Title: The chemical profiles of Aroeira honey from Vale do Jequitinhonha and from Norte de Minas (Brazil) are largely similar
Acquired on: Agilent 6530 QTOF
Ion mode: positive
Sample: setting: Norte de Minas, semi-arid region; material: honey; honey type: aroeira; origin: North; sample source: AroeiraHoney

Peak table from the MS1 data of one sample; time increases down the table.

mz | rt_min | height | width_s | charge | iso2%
142.948 | 9.21 | 1.1e3 | 6 | - | -
459.208 | 9.21 | 1.0e3 | 4 | - | -
547.130 | 9.22 | 2.6e3 | 4 | - | -
545.129 | 9.22 | 2.4e3 | 4 | - | -
111.012 | 9.22 | 2.4e3 | 5 | - | -
120.092 | 9.22 | 2.1e3 | 5 | - | -
149.072 | 9.22 | 1.7e3 | 2 | - | -
331.060 | 9.22 | 1.6e3 | 5 | - | -
285.057 | 9.22 | 1.6e3 | 6 | - | -
527.224 | 9.22 | 1.6e3 | 5 | - | -
269.075 | 9.22 | 1.5e3 | 6 | - | -
308.130 | 9.22 | 1.5e3 | 6 | - | -
141.023 | 9.22 | 1.5e3 | 4 | - | -
588.131 | 9.22 | 1.4e3 | 3 | - | -
409.152 | 9.22 | 1.4e3 | 6 | - | -
323.107 | 9.22 | 1.4e3 | 5 | - | -
119.018 | 9.22 | 1.3e3 | 6 | - | -
625.109 | 9.22 | 1.3e3 | 4 | - | -
619.072 | 9.22 | 1.2e3 | 3 | - | -
505.134 | 9.22 | 1.2e3 | 3 | - | -
157.054 | 9.22 | 1.1e3 | 4 | - | -
264.130 | 9.22 | 1.0e3 | 4 | - | -
393.123 | 9.23 | 2.2e3 | 5 | - | -
108.996 | 9.23 | 1.5e3 | 5 | - | -
443.138 | 9.23 | 1.4e3 | 4 | - | -
551.254 | 9.23 | 1.2e3 | 6 | - | -
469.128 | 9.23 | 1.1e3 | 8 | - | -
541.225 | 9.24 | 2.6e3 | 6 | 1 | -
383.300 | 9.24 | 2.3e3 | 7 | - | -
465.189 | 9.24 | 2.2e3 | 6 | - | -
449.196 | 9.24 | 1.9e3 | 6 | - | -
215.123 | 9.24 | 1.4e3 | 6 | - | -
277.049 | 9.24 | 1.0e3 | 5 | - | -
371.172 | 9.25 | 2.9e3 | 9 | - | -
411.200 | 9.25 | 1.1e3 | 4 | - | -
147.056 | 9.26 | 3.1e3 | 4 | - | -
318.109 | 9.26 | 1.7e3 | 4 | - | -
200.107 | 9.26 | 1.5e3 | 4 | - | -
315.153 | 9.26 | 1.3e3 | 9 | - | -
445.792 | 9.26 | 1.2e3 | 4 | - | -
118.916 | 9.27 | 1.9e3 | 7 | - | -
121.101 | 9.27 | 1.6e3 | 6 | - | -
125.095 | 9.27 | 1.1e3 | 5 | - | -
477.821 | 9.27 | 1.1e3 | 6 | - | -
118.919 | 9.27 | 2.9e3 | 10 | - | -
228.102 | 9.27 | 1.5e3 | 5 | - | -
167.106 | 9.27 | 1.5e3 | 5 | - | -
167.035 | 9.27 | 1.2e3 | 17 | - | -
333.146 | 9.27 | 1.1e3 | 3 | - | -
158.097 | 9.27 | 1.1e3 | 3 | - | -
313.119 | 9.28 | 1.3e3 | 13 | - | -
287.102 | 9.29 | 4.0e3 | 4 | 1 | -
193.141 | 9.29 | 1.7e3 | 5 | - | -
261.052 | 9.29 | 1.2e3 | 4 | - | -
114.954 | 9.29 | 1.1e3 | 6 | - | -
285.124 | 9.30 | 2.4e3 | 5 | - | -
362.196 | 9.30 | 1.5e3 | 4 | - | -
120.954 | 9.30 | 1.4e3 | 3 | - | -
255.109 | 9.30 | 1.3e3 | 2 | - | -
105.034 | 9.30 | 1.3e3 | 5 | - | -
201.121 | 9.30 | 1.3e3 | 24 | - | -
289.162 | 9.31 | 4.5e3 | 5 | 1 | -
271.085 | 9.31 | 3.9e3 | 4 | 1 | -
319.174 | 9.31 | 2.6e3 | 4 | - | -
411.164 | 9.31 | 2.5e3 | 5 | - | -
513.160 | 9.31 | 1.3e3 | 8 | - | -
412.160 | 9.31 | 1.0e3 | 3 | - | -
169.076 | 9.32 | 1.6e3 | 6 | - | -
165.055 | 9.32 | 1.4e3 | 6 | - | -
178.086 | 9.32 | 1.3e3 | 6 | - | -
336.108 | 9.32 | 1.2e3 | 7 | - | -
111.092 | 9.32 | 1.1e3 | 2 | - | -
215.082 | 9.32 | 3.4e3 | 4 | - | -
347.085 | 9.32 | 1.6e3 | 6 | - | -
186.149 | 9.32 | 1.2e3 | 16 | - | -
261.128 | 9.33 | 1.4e3 | 14 | - | -
264.124 | 9.33 | 1.3e3 | 11 | - | -
257.096 | 9.34 | 1.5e3 | 6 | - | -
399.129 | 9.34 | 1.2e3 | 5 | - | -
141.037 | 9.34 | 1.1e3 | 18 | - | -
158.095 | 9.34 | 1.1e3 | 12 | - | -
122.970 | 9.34 | 1.1e3 | 20 | - | -
337.090 | 9.35 | 2.1e3 | 5 | - | -
317.116 | 9.35 | 1.1e3 | 6 | - | -
188.071 | 9.36 | 1.9e3 | 10 | - | -
289.125 | 9.36 | 1.8e3 | 15 | - | -
127.039 | 9.36 | 1.5e3 | 11 | - | -
132.080 | 9.36 | 1.3e3 | 8 | - | -
147.984 | 9.37 | 2.5e3 | 4 | - | -
393.297 | 9.37 | 2.0e3 | 17 | - | -
389.177 | 9.37 | 1.6e3 | 3 | - | -
217.098 | 9.37 | 1.4e3 | 5 | - | -
251.014 | 9.38 | 3.6e3 | 5 | - | -
249.025 | 9.38 | 3.4e3 | 5 | - | -
427.038 | 9.38 | 2.8e3 | 3 | - | -
421.021 | 9.38 | 2.6e3 | 4 | - | -
123.044 | 9.38 | 2.1e3 | 5 | - | -
365.104 | 9.38 | 1.6e3 | 5 | - | -
177.995 | 9.38 | 1.3e3 | 5 | - | -
629.062 | 9.38 | 1.1e3 | 2 | - | -
441.302 | 9.38 | 1.0e3 | 11 | - | -
153.029 | 9.38 | 2.9e3 | 4 | - | -
275.996 | 9.38 | 2.0e3 | 4 | - | -
204.010 | 9.38 | 1.9e3 | 6 | - | -
172.062 | 9.38 | 1.6e3 | 6 | - | -
195.976 | 9.38 | 1.6e3 | 2 | - | -
163.979 | 9.38 | 1.4e3 | 5 | - | -
345.149 | 9.38 | 1.4e3 | 9 | - | -
439.156 | 9.38 | 1.3e3 | 4 | - | -
105.043 | 9.38 | 1.2e3 | 7 | - | -
108.057 | 9.38 | 1.1e3 | 4 | - | -
623.043 | 9.38 | 1.1e3 | 3 | - | -
237.112 | 9.38 | 1.1e3 | 5 | - | -
587.074 | 9.38 | 1.1e3 | 3 | - | -
279.021 | 9.38 | 1.1e3 | 5 | - | -
191.002 | 9.39 | 4.6e3 | 5 | - | -
399.044 | 9.39 | 4.2e3 | 5 | 1 | -
385.052 | 9.39 | 2.9e3 | 3 | - | -
379.099 | 9.39 | 2.4e3 | 4 | - | -
111.043 | 9.39 | 1.8e3 | 13 | - | -
175.006 | 9.39 | 1.7e3 | 6 | - | -
483.145 | 9.39 | 1.6e3 | 4 | - | -
395.074 | 9.39 | 1.4e3 | 4 | - | -
463.174 | 9.39 | 1.1e3 | 15 | - | -
403.154 | 9.39 | 1.0e3 | 6 | - | -
359.134 | 9.40 | 2.7e3 | 5 | - | -
286.201 | 9.40 | 2.5e3 | 5 | 1 | -
303.137 | 9.40 | 2.0e3 | 22 | - | -
244.045 | 9.40 | 1.8e3 | 5 | - | -
144.175 | 9.40 | 1.6e3 | 9 | - | -
263.125 | 9.40 | 1.5e3 | 4 | - | -
399.126 | 9.40 | 1.4e3 | 13 | - | -
360.109 | 9.40 | 1.0e3 | 5 | - | -
276.956 | 9.41 | 1.4e3 | 6 | - | -
360.132 | 9.41 | 1.1e3 | 3 | - | -
441.296 | 9.41 | 1.1e3 | 12 | - | -
389.163 | 9.41 | 1.1e3 | 3 | - | -
317.113 | 9.41 | 1.1e3 | 13 | - | -
300.996 | 9.41 | 1.0e3 | 5 | - | -
374.185 | 9.42 | 2.0e3 | 7 | - | -
317.157 | 9.42 | 1.3e3 | 6 | - | -
335.102 | 9.42 | 1.2e3 | 7 | - | -
133.064 | 9.42 | 1.0e3 | 12 | - | -
303.133 | 9.43 | 1.7e3 | 5 | - | -
343.134 | 9.43 | 1.6e3 | 7 | 1 | -
305.152 | 9.43 | 1.4e3 | 14 | - | -
304.190 | 9.43 | 1.3e3 | 5 | - | -
153.134 | 9.43 | 1.1e3 | 5 | - | -
285.125 | 9.43 | 1.1e3 | 4 | - | -
371.228 | 9.43 | 3.0e3 | 5 | - | -
123.099 | 9.43 | 2.1e3 | 31 | - | -
273.123 | 9.44 | 3.4e3 | 6 | - | -
381.143 | 9.45 | 2.4e3 | 17 | - | -
388.253 | 9.45 | 1.5e3 | 2 | - | -
223.064 | 9.45 | 1.0e3 | 5 | - | -
339.081 | 9.46 | 1.3e3 | 4 | - | -
161.059 | 9.46 | 1.3e3 | 12 | - | -
120.954 | 9.46 | 1.0e3 | 3 | - | -
270.086 | 9.47 | 2.0e3 | 4 | - | -
112.956 | 9.47 | 1.8e3 | 15 | - | -
122.070 | 9.47 | 1.0e3 | 4 | - | -
216.978 | 9.47 | 1.0e3 | 18 | - | -
139.076 | 9.48 | 1.9e3 | 16 | - | -
273.183 | 9.48 | 1.1e3 | 14 | - | -
126.949 | 9.48 | 1.1e3 | 24 | - | -
131.164 | 9.48 | 1.0e3 | 5 | - | -
183.091 | 9.48 | 1.0e3 | 7 | - | -
176.070 | 9.48 | 1.9e3 | 6 | - | -
137.059 | 9.48 | 1.6e3 | 12 | - | -
134.893 | 9.48 | 1.4e3 | 19 | - | -
161.055 | 9.48 | 1.4e3 | 2 | - | -
197.012 | 9.49 | 1.7e3 | 3 | - | -
141.959 | 9.49 | 1.5e3 | 7 | - | -
148.040 | 9.49 | 1.3e3 | 15 | - | -
257.128 | 9.49 | 1.1e3 | 5 | - | -
245.137 | 9.49 | 1.0e3 | 4 | - | -
109.075 | 9.49 | 1.0e3 | 4 | - | -
185.108 | 9.50 | 2.9e3 | 5 | - | -
292.166 | 9.50 | 2.5e3 | 4 | - | -
269.128 | 9.51 | 2.9e3 | 6 | 1 | -
149.059 | 9.51 | 1.5e3 | 4 | - | -
216.126 | 9.51 | 1.5e3 | 17 | - | -
407.190 | 9.52 | 2.5e3 | 5 | - | -
267.121 | 9.52 | 2.4e3 | 6 | - | -
207.139 | 9.52 | 1.3e3 | 5 | - | -
425.159 | 9.52 | 1.2e3 | 3 | - | -
182.120 | 9.53 | 1.4e3 | 4 | - | -
411.153 | 9.53 | 1.1e3 | 7 | - | -
240.943 | 9.54 | 2.6e3 | 61 | - | -
242.154 | 9.54 | 3.2e3 | 4 | - | -
158.060 | 9.54 | 2.0e3 | 7 | - | -
122.065 | 9.54 | 1.2e3 | 3 | - | -
120.952 | 9.54 | 1.1e3 | 7 | - | -
149.095 | 9.54 | 1.1e3 | 2 | - | -
188.071 | 9.55 | 3.0e3 | 5 | - | -
347.086 | 9.55 | 1.8e3 | 15 | - | -
267.063 | 9.55 | 1.6e3 | 20 | - | -
243.160 | 9.55 | 1.1e3 | 3 | - | -
128.070 | 9.56 | 3.7e3 | 4 | - | -
337.090 | 9.56 | 3.0e3 | 6 | 1 | -
311.113 | 9.56 | 1.9e3 | 11 | - | -
127.073 | 9.56 | 1.3e3 | 18 | - | -
105.034 | 9.56 | 1.3e3 | 9 | - | -
307.077 | 9.56 | 1.2e3 | 8 | - | -
133.102 | 9.56 | 1.1e3 | 2 | - | -
367.070 | 9.57 | 1.1e3 | 6 | - | -
321.097 | 9.57 | 1.1e3 | 7 | - | -
239.083 | 9.57 | 1.0e3 | 4 | - | -
275.118 | 9.57 | 1.0e3 | 5 | - | -
200.164 | 9.58 | 3.7e3 | 4 | 1 | -
109.065 | 9.58 | 3.5e3 | 6 | - | -
473.192 | 9.58 | 3.2e3 | 8 | 1 | -
347.124 | 9.58 | 2.9e3 | 12 | - | -
243.114 | 9.58 | 1.5e3 | 4 | - | -
152.071 | 9.59 | 4.8e3 | 4 | - | -
149.061 | 9.59 | 1.7e3 | 3 | - | -
191.056 | 9.59 | 1.1e3 | 5 | - | -
381.144 | 9.59 | 2.4e3 | 10 | - | -
445.796 | 9.59 | 1.8e3 | 24 | - | -
120.045 | 9.59 | 1.7e3 | 6 | - | -
261.128 | 9.59 | 1.3e3 | 9 | - | -
162.056 | 9.59 | 1.3e3 | 7 | - | -
421.168 | 9.59 | 1.3e3 | 5 | - | -
353.302 | 9.59 | 1.0e3 | 23 | - | -
136.076 | 9.60 | 2.8e3 | 3 | - | -
315.156 | 9.60 | 1.7e3 | 9 | - | -
240.137 | 9.60 | 1.7e3 | 8 | - | -
329.171 | 9.60 | 1.6e3 | 25 | - | -
279.159 | 9.60 | 1.5e3 | 31 | - | -
110.070 | 9.60 | 1.5e3 | 29 | - | -
261.045 | 9.60 | 1.2e3 | 7 | - | -
348.132 | 9.60 | 1.2e3 | 10 | - | -
209.080 | 9.60 | 1.1e3 | 6 | - | -
111.091 | 9.60 | 1.0e3 | 8 | - | -
232.132 | 9.61 | 2.6e3 | 8 | - | -
284.111 | 9.61 | 2.6e3 | 39 | - | -
116.049 | 9.61 | 1.8e3 | 5 | - | -
234.150 | 9.61 | 1.1e3 | 6 | - | -
310.125 | 9.61 | 1.1e3 | 8 | - | -
172.040 | 9.62 | 1.5e3 | 6 | - | -
265.133 | 9.62 | 1.4e3 | 4 | - | -
273.126 | 9.62 | 1.4e3 | 5 | - | -
211.086 | 9.62 | 1.1e3 | 9 | - | -
132.081 | 9.62 | 1.1e3 | 9 | - | -
158.096 | 9.63 | 1.6e3 | 9 | - | -
441.802 | 9.63 | 1.6e3 | 50 | - | -
201.122 | 9.63 | 1.2e3 | 5 | - | -
394.140 | 9.64 | 2.3e3 | 3 | - | -
361.127 | 9.64 | 2.3e3 | 3 | - | -
159.091 | 9.64 | 1.8e3 | 4 | - | -
360.133 | 9.64 | 1.6e3 | 4 | - | -
311.110 | 9.64 | 1.6e3 | 6 | - | -
260.093 | 9.65 | 3.0e3 | 5 | - | -
319.173 | 9.65 | 2.9e3 | 5 | - | -
173.107 | 9.65 | 2.5e3 | 4 | - | -
123.081 | 9.65 | 2.4e3 | 12 | - | -
230.014 | 9.65 | 1.2e3 | 4 | - | -
427.186 | 9.65 | 1.2e3 | 5 | - | -
207.032 | 9.65 | 1.1e3 | 15 | - | -
128.049 | 9.65 | 1.7e3 | 4 | - | -
152.984 | 9.65 | 1.3e3 | 22 | - | -
249.110 | 9.65 | 1.2e3 | 4 | - | -
207.028 | 9.65 | 1.0e3 | 5 | - | -
214.181 | 9.66 | 1.6e3 | 5 | - | -
285.119 | 9.66 | 1.3e3 | 7 | - | -
367.076 | 9.67 | 1.7e3 | 6 | - | -
353.113 | 9.67 | 1.4e3 | 9 | - | -
409.186 | 9.67 | 1.3e3 | 5 | - | -
293.102 | 9.67 | 1.2e3 | 5 | - | -
217.103 | 9.67 | 1.2e3 | 6 | - | -
138.965 | 9.67 | 1.1e3 | 14 | - | -
413.075 | 9.67 | 1.1e3 | 6 | - | -
350.109 | 9.67 | 1.0e3 | 5 | - | -
245.077 | 9.67 | 1.0e3 | 8 | - | -
239.086 | 9.67 | 1.0e3 | 8 | - | -
381.147 | 9.68 | 2.3e3 | 6 | - | -
458.200 | 9.68 | 2.2e3 | 13 | - | -
345.152 | 9.68 | 2.0e3 | 3 | - | -
285.122 | 9.68 | 1.4e3 | 12 | - | -
145.178 | 9.69 | 3.3e3 | 12 | - | -
303.139 | 9.69 | 1.8e3 | 12 | - | -
166.085 | 9.69 | 1.6e3 | 6 | - | -
273.097 | 9.69 | 1.3e3 | 5 | - | -
261.127 | 9.69 | 1.1e3 | 8 | - | -
195.065 | 9.70 | 2.8e3 | 5 | 1 | -
137.096 | 9.70 | 1.7e3 | 6 | - | -
126.091 | 9.70 | 1.4e3 | 4 | - | -
155.106 | 9.70 | 1.4e3 | 3 | - | -
170.996 | 9.70 | 1.1e3 | 42 | - | -
113.060 | 9.70 | 1.1e3 | 8 | - | -
267.113 | 9.71 | 4.2e3 | 7 | 1 | -
302.143 | 9.71 | 4.2e3 | 4 | - | -
317.156 | 9.71 | 2.9e3 | 5 | - | -
367.131 | 9.71 | 2.7e3 | 7 | 1 | -
181.077 | 9.72 | 4.4e3 | 4 | - | -
367.128 | 9.72 | 3.2e3 | 8 | 1 | -
111.090 | 9.72 | 1.2e3 | 7 | - | -
100.957 | 9.73 | 2.1e3 | 21 | - | -
335.100 | 9.73 | 1.5e3 | 16 | - | -
263.119 | 9.73 | 1.3e3 | 5 | - | -
369.147 | 9.73 | 1.1e3 | 3 | - | -
289.123 | 9.73 | 1.1e3 | 12 | - | -
194.119 | 9.73 | 1.0e3 | 10 | - | -
164.070 | 9.74 | 1.1e3 | 3 | - | -
315.147 | 9.75 | 2.2e3 | 5 | - | -
149.060 | 9.75 | 2.1e3 | 6 | - | -
363.115 | 9.75 | 1.0e3 | 10 | - | -
111.045 | 9.75 | 1.0e3 | 3 | - | -
255.112 | 9.75 | 1.2e3 | 5 | - | -
271.087 | 9.76 | 2.1e3 | 5 | - | -
123.045 | 9.76 | 1.8e3 | 6 | - | -
160.075 | 9.76 | 1.2e3 | 9 | - | -
186.150 | 9.76 | 1.1e3 | 4 | - | -
307.112 | 9.76 | 1.1e3 | 4 | - | -
349.141 | 9.76 | 1.1e3 | 4 | - | -
115.056 | 9.76 | 1.0e3 | 6 | - | -
345.151 | 9.77 | 2.6e3 | 5 | 1 | -
158.998 | 9.77 | 1.3e3 | 3 | - | -
363.197 | 9.77 | 1.2e3 | 4 | - | -
349.181 | 9.77 | 1.2e3 | 24 | - | -
209.115 | 9.78 | 3.8e3 | 8 | - | -
347.127 | 9.78 | 1.5e3 | 3 | - | -
216.979 | 9.78 | 1.2e3 | 16 | - | -
513.158 | 9.79 | 4.7e3 | 4 | 1 | -
253.105 | 9.79 | 3.9e3 | 5 | - | -
211.130 | 9.79 | 3.1e3 | 6 | - | -
381.144 | 9.79 | 2.7e3 | 8 | - | -
199.091 | 9.79 | 1.2e3 | 2 | - | -
331.128 | 9.80 | 3.1e3 | 15 | - | -
305.140 | 9.80 | 2.3e3 | 3 | - | -
265.143 | 9.80 | 1.8e3 | 5 | - | -
249.110 | 9.80 | 1.6e3 | 4 | - | -
349.136 | 9.80 | 1.2e3 | 4 | - | -
111.081 | 9.80 | 1.2e3 | 8 | - | -
315.151 | 9.81 | 1.6e3 | 6 | - | -
171.055 | 9.81 | 1.6e3 | 4 | - | -
533.221 | 9.81 | 1.5e3 | 4 | - | -
149.096 | 9.81 | 1.5e3 | 6 | - | -
312.116 | 9.81 | 1.1e3 | 5 | - | -
415.256 | 9.82 | 2.9e3 | 5 | - | -
432.280 | 9.82 | 2.4e3 | 4 | - | -
367.077 | 9.83 | 3.2e3 | 4 | - | -
382.146 | 9.83 | 1.1e3 | 8 | - | -
195.092 | 9.84 | 3.5e3 | 4 | - | -
311.113 | 9.84 | 3.4e3 | 6 | - | -
309.161 | 9.84 | 1.9e3 | 4 | 1 | -
201.124 | 9.84 | 1.3e3 | 24 | - | -
309.157 | 9.85 | 1.8e3 | 4 | - | -
293.102 | 9.85 | 1.4e3 | 7 | - | -
365.104 | 9.85 | 1.0e3 | 12 | - | -
229.095 | 9.86 | 1.9e3 | 5 | - | -
261.126 | 9.86 | 1.4e3 | 10 | - | -
237.106 | 9.86 | 1.4e3 | 5 | - | -
324.133 | 9.86 | 3.0e3 | 4 | - | -
109.072 | 9.86 | 1.8e3 | 12 | - | -
943.992 | 9.86 | 1.1e3 | 14 | - | -
441.298 | 9.86 | 1.1e3 | 16 | - | -
126.948 | 9.86 | 1.1e3 | 8 | - | -
385.155 | 9.87 | 2.0e3 | 6 | - | -
347.122 | 9.87 | 2.0e3 | 12 | - | -
264.121 | 9.87 | 1.8e3 | 5 | - | -
213.101 | 9.87 | 1.3e3 | 5 | - | -
357.152 | 9.88 | 1.1e3 | 6 | - | -
131.067 | 9.88 | 1.1e3 | 7 | - | -
348.102 | 9.88 | 1.1e3 | 3 | - | -
261.043 | 9.88 | 1.0e3 | 5 | - | -
273.123 | 9.89 | 4.8e3 | 4 | 1 | -
232.133 | 9.89 | 2.6e3 | 48 | - | -
128.070 | 9.89 | 1.9e3 | 5 | - | -
129.100 | 9.89 | 1.3e3 | 5 | - | -
161.067 | 9.90 | 2.2e3 | 4 | - | -
361.114 | 9.90 | 1.6e3 | 8 | - | -
153.138 | 9.90 | 1.3e3 | 14 | - | -
137.964 | 9.90 | 1.2e3 | 70 | - | -
239.086 | 9.90 | 1.1e3 | 4 | - | -
227.119 | 9.91 | 2.0e3 | 4 | - | -
451.216 | 9.91 | 1.9e3 | 4 | - | -
303.140 | 9.91 | 1.7e3 | 5 | - | -
204.137 | 9.91 | 1.4e3 | 4 | - | -
162.114 | 9.91 | 1.1e3 | 6 | - | -
245.103 | 9.91 | 1.0e3 | 5 | - | -
513.159 | 9.92 | 2.9e3 | 4 | - | -
315.155 | 9.92 | 1.8e3 | 19 | - | -
308.115 | 9.92 | 1.8e3 | 5 | - | -
129.102 | 9.92 | 1.6e3 | 26 | - | -
245.077 | 9.92 | 1.2e3 | 5 | - | -
250.144 | 9.92 | 1.1e3 | 6 | - | -
118.918 | 9.93 | 2.6e3 | 44 | - | -
128.951 | 9.93 | 2.3e3 | 87 | - | -
329.172 | 9.93 | 1.9e3 | 23 | - | -
109.065 | 9.93 | 1.3e3 | 4 | - | -
353.303 | 9.93 | 1.1e3 | 21 | - | -
107.084 | 9.94 | 2.3e3 | 6 | - | -
149.058 | 9.94 | 2.1e3 | 18 | - | -
213.111 | 9.94 | 1.2e3 | 3 | - | -
153.091 | 9.94 | 1.2e3 | 6 | - | -
533.220 | 9.94 | 1.1e3 | 5 | - | -
125.058 | 9.94 | 1.1e3 | 5 | - | -
307.115 | 9.95 | 4.5e3 | 5 | - | -
191.107 | 9.95 | 4.0e3 | 5 | 1 | -
